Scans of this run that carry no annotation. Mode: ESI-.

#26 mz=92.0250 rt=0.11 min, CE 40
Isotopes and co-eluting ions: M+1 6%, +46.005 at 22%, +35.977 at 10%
65.0139(999)
92.0250(167)

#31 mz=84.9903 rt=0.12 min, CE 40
57.9927(999)

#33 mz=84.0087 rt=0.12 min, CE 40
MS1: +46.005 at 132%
68.0697(999)
69.0191(932)
68.9078(856)

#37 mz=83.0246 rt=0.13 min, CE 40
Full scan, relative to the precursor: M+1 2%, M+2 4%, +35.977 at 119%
83.0247(999)
68.0010(14)

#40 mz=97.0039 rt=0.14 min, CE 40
78.9585(999)

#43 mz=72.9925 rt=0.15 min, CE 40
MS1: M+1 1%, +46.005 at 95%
72.9925(999)
72.0086(53)

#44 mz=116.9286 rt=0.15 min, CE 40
60.9925(999)
116.9285(145)
99.9255(114)
70.9516(73)

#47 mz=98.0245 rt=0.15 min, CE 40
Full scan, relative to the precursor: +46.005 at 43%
78.9586(999)
98.0245(118)

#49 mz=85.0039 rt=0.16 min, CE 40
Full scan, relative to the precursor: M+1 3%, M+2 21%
85.0039(999)
57.9927(65)

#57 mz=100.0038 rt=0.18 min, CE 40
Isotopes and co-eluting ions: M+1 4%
72.9925(999)
100.0037(106)

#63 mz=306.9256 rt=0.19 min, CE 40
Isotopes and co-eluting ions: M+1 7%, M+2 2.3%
144.9456(999)
90.9711(277)
216.9305(154)

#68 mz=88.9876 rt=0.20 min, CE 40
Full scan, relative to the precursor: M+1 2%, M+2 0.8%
60.9924(999)
88.9876(616)

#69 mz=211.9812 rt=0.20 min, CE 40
72.9926(999)
88.9876(188)
122.3231(147)
81.9838(146)
75.5429(132)
60.2318(130)

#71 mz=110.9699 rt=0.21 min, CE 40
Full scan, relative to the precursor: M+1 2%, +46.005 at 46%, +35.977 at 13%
110.9700(999)
92.0816(802)
81.8188(716)
59.4442(685)
62.6386(663)

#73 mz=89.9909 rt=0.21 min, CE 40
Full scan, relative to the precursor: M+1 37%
60.9924(999)
89.9911(55)
61.9958(39)

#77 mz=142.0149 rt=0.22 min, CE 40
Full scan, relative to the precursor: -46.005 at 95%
74.0245(999)
72.9929(946)
82.2300(827)
56.6135(790)
68.3781(728)

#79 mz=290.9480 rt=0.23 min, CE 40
128.9682(999)
74.9935(529)
92.0841(260)
178.8839(155)
213.2122(151)
178.0407(136)

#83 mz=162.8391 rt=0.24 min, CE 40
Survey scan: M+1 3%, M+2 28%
162.8390(999)
118.9929(162)
108.9372(30)
73.0290(27)
72.9927(25)

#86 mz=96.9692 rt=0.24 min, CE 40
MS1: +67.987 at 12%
78.9585(999)
96.9694(175)

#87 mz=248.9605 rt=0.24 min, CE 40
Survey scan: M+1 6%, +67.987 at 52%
92.0850(999)
112.9855(959)
239.5557(527)
185.1538(465)
107.3559(445)

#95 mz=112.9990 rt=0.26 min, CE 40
68.9952(999)

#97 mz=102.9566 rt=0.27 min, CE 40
59.0131(999)
57.0340(40)

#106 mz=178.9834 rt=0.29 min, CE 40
88.9877(999)
60.9925(243)
134.9682(175)
90.9977(163)
134.9880(160)
96.9888(64)
150.9548(60)
59.0133(55)
71.0135(33)
122.9597(31)

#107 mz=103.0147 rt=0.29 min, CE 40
59.0132(999)

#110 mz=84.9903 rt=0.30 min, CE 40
57.9927(999)

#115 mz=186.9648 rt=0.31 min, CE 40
88.9877(999)
60.9925(275)
63.9912(55)
85.0808(49)

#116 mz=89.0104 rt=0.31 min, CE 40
60.9924(999)

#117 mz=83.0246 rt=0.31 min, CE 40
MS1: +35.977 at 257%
83.0247(999)
68.0008(21)
53.9769(10)

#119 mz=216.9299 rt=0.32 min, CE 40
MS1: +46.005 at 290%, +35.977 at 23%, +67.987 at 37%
144.9457(999)
90.9711(554)
88.9876(140)
72.9925(71)
78.9589(61)

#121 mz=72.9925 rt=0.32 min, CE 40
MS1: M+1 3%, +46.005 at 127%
72.9926(999)
67.3662(14)
53.4203(13)
60.1565(11)

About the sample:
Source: Canis lupus familiaris
MS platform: Thermo Q Exactive Orbitrap
Sample: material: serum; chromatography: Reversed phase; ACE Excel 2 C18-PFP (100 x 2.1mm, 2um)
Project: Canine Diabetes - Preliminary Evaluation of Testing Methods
